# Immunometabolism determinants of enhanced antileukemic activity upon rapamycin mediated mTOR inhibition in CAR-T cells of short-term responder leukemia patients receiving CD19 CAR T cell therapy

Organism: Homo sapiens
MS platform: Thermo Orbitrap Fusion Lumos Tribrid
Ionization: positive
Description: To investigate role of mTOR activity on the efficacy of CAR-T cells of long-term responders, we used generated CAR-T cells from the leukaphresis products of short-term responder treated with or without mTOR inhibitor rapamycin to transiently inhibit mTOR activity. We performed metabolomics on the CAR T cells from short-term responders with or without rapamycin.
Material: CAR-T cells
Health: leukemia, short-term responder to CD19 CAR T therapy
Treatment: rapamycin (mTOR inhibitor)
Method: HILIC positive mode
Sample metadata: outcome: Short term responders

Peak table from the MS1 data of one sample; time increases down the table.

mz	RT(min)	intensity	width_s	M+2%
162.907	0.06	1.1e6	2	-
157.975	0.06	5.3e5	15	-
217.105	0.06	5.0e5	19	-
228.232	0.06	4.2e5	9	-
578.906	0.06	4.1e5	2	-
297.083	0.06	3.6e5	3	-
310.236	0.06	3.2e5	2	-
159.970	0.06	2.7e5	6	-
175.985	0.06	2.6e5	5	-
241.102	0.06	2.4e5	1	-
153.063	0.06	2.3e5	3	-
147.113	0.06	2.2e5	2	-
575.912	0.06	2.1e5	1	-
126.136	0.06	2.1e5	6	-
173.078	0.06	2.0e5	9	-
101.060	0.06	1.9e5	7	-
214.988	0.06	1.8e5	27	-
273.168	0.06	1.7e5	3	-
290.215	0.06	1.6e5	5	-
86.096	0.06	1.4e5	14	-
178.123	0.06	1.3e5	19	-
267.121	0.06	1.3e5	6	-
255.122	0.06	1.2e5	4	-
239.128	0.06	1.2e5	3	-
165.091	0.06	1.2e5	15	-
311.147	0.06	1.2e5	4	-
316.188	0.06	1.2e5	2	-
155.107	0.06	1.2e5	4	-
647.458	0.07	1.4e6	9	14
271.014	0.07	8.8e5	54	-
158.012	0.07	5.3e5	6	-
311.185	0.07	5.0e5	7	-
294.207	0.07	3.7e5	55	-
163.133	0.07	3.2e5	4	-
333.167	0.07	1.7e5	4	-
333.973	0.07	1.5e5	9	-
337.105	0.07	1.5e5	2	-
100.076	0.08	8.5e5	6	-
276.196	0.08	4.1e5	6	-
88.076	0.08	2.5e5	18	-
158.154	0.08	2.3e5	6	-
240.967	0.08	2.2e5	8	-
342.999	0.08	1.9e5	5	-
237.112	0.08	1.1e5	54	-
281.994	0.09	9.6e5	10	-
98.984	0.09	4.9e5	15	-
207.124	0.09	4.8e5	55	-
81.045	0.09	4.7e5	3	-
92.037	0.09	4.2e5	8	-
244.191	0.09	2.8e5	55	-
200.023	0.09	2.6e5	15	-
183.062	0.09	2.5e5	14	-
266.173	0.09	2.0e5	4	-
115.075	0.09	2.0e5	26	-
708.511	0.09	1.9e5	7	-
196.004	0.09	1.8e5	15	-
202.994	0.09	1.8e5	12	-
258.978	0.09	1.8e5	8	-
141.983	0.09	1.7e5	16	-
165.051	0.10	4.9e5	16	-
300.989	0.10	4.7e5	10	-
348.070	0.10	3.1e5	14	-
154.977	0.10	1.8e5	15	-
362.217	0.10	1.3e5	10	-
139.988	0.11	4.1e5	19	-
148.060	0.11	3.0e5	11	-
184.073	0.11	2.1e5	14	-
355.952	0.11	1.8e5	16	-
130.086	0.11	1.8e5	55	-
426.953	0.11	1.6e5	7	-
311.968	0.12	3.6e5	11	-
396.979	0.12	3.1e5	13	-
685.435	0.12	1.3e5	8	-
329.157	0.12	1.3e5	18	-
282.996	0.12	1.3e5	7	-
197.001	0.12	1.3e5	12	-
155.974	0.12	1.1e5	19	-
154.005	0.13	1.2e5	15	-
167.999	0.14	1.3e5	12	-
203.220	0.15	1.2e5	9	-
168.983	0.16	2.9e5	53	-
175.119	0.16	1.2e5	14	-
81.045	0.18	7.7e5	5	-
171.149	0.18	4.6e5	58	-
165.983	0.18	3.2e5	43	-
144.988	0.18	1.9e5	6	-
89.060	0.20	1.1e5	55	-
121.966	0.21	1.0e6	8	-
163.968	0.21	1.2e5	15	-
199.999	0.21	1.2e5	22	-
184.003	0.21	1.1e5	17	-
280.954	0.22	1.2e5	18	-
181.029	0.24	1.4e6	17	-
100.076	0.24	8.2e5	3	-
336.202	0.24	1.8e5	55	-
81.045	0.25	7.0e5	8	-
123.964	0.25	4.6e5	10	-
105.954	0.25	4.4e5	10	-
97.040	0.25	2.2e5	55	-
136.062	0.26	1.0e6	6	-
211.997	0.26	1.3e5	7	-
156.138	0.27	1.5e5	55	-
432.238	0.27	1.4e5	21	-
138.091	0.30	4.9e5	16	-
136.062	0.31	1.1e6	3	-
100.076	0.34	6.7e5	6	-
139.123	0.34	6.3e5	25	-
230.004	0.34	2.3e5	48	-
199.180	0.34	1.8e5	29	-
102.131	0.34	1.2e5	4	-
130.159	0.35	1.2e6	18	-
232.998	0.35	2.6e5	55	-
144.976	0.35	2.4e5	9	-
254.024	0.35	1.8e5	20	-
121.966	0.36	1.1e6	4	-
185.959	0.36	3.2e5	21	-
468.389	0.36	1.7e5	47	-
187.957	0.36	1.4e5	37	-
126.972	0.36	1.3e5	52	-
170.118	0.38	2.5e5	60	-
111.055	0.38	1.4e5	54	-
81.045	0.39	7.5e5	5	-
138.091	0.39	5.6e5	38	-
196.126	0.39	1.4e5	20	-
100.076	0.40	7.0e5	3	-
318.191	0.40	1.5e5	26	-
179.107	0.40	1.3e5	18	-
194.118	0.40	1.2e5	20	-
130.159	0.41	1.2e6	6	-
124.076	0.41	2.0e5	56	-
209.154	0.41	1.6e5	55	-
304.300	0.41	1.2e5	23	-
125.071	0.41	3.1e5	25	-
102.131	0.42	2.0e5	6	-
97.076	0.43	4.7e5	26	-
228.020	0.44	6.1e5	55	-
368.425	0.44	1.5e5	55	-
123.964	0.45	6.4e5	27	-
136.062	0.46	1.3e6	9	-
167.107	0.46	1.2e5	38	-
81.045	0.48	7.8e5	7	-
210.009	0.48	4.6e5	53	-
378.212	0.48	1.2e5	19	-
200.128	0.49	1.3e5	53	-
360.362	0.50	1.3e5	54	-
100.112	0.51	1.3e5	56	-
251.185	0.52	1.8e5	38	-
139.123	0.53	6.3e5	5	-
272.150	0.53	1.7e5	55	-
258.206	0.53	1.5e5	42	-
103.131	0.54	9.6e5	17	-
113.060	0.54	1.3e5	29	-
121.966	0.56	1.5e6	6	-
266.925	0.56	3.2e5	8	-
144.976	0.56	2.7e5	11	-
208.999	0.57	2.4e5	53	-
152.071	0.57	1.3e5	33	-
139.050	0.57	1.3e5	35	-
415.212	0.58	3.4e5	55	-
233.915	0.58	1.9e5	29	-
196.144	0.58	1.7e5	30	-
146.987	0.58	1.6e5	33	-
531.407	0.58	1.5e5	55	-
81.045	0.59	6.6e5	5	-
148.097	0.59	6.2e5	55	-
144.989	0.59	4.1e5	39	-
144.988	0.59	3.7e5	34	-
125.071	0.59	3.6e5	31	-
169.966	0.59	1.7e5	53	-
212.165	0.59	1.6e5	45	-
130.159	0.60	1.3e6	16	-
551.632	0.60	1.7e5	55	-
100.076	0.61	7.1e5	10	-
139.123	0.61	7.0e5	14	-
250.025	0.61	5.9e5	54	-
156.113	0.61	5.1e5	55	-
97.076	0.61	4.8e5	9	-
247.094	0.61	4.8e5	54	-
290.160	0.61	1.8e5	53	-
178.287	0.61	1.7e5	4	-
147.055	0.61	1.4e5	44	-
103.131	0.62	9.4e5	7	-
81.045	0.63	7.1e5	8	-
99.055	0.65	2.8e5	55	-
337.143	0.65	1.5e5	35	-
180.102	0.65	1.3e5	44	-
364.142	0.65	1.2e5	37	-
310.918	0.66	2.0e5	44	-
193.006	0.67	1.6e5	53	-
222.149	0.67	1.5e5	40	-
227.009	0.67	1.3e5	24	-
102.131	0.68	1.6e5	28	-
137.071	0.68	1.3e5	55	-
254.018	0.69	3.2e5	52	-
220.170	0.69	1.8e5	54	-
214.253	0.69	1.3e5	51	-
75.100	0.70	1.1e5	31	-
397.963	0.72	1.8e5	54	-
256.176	0.73	1.2e5	55	-
121.966	0.75	1.4e6	9	-
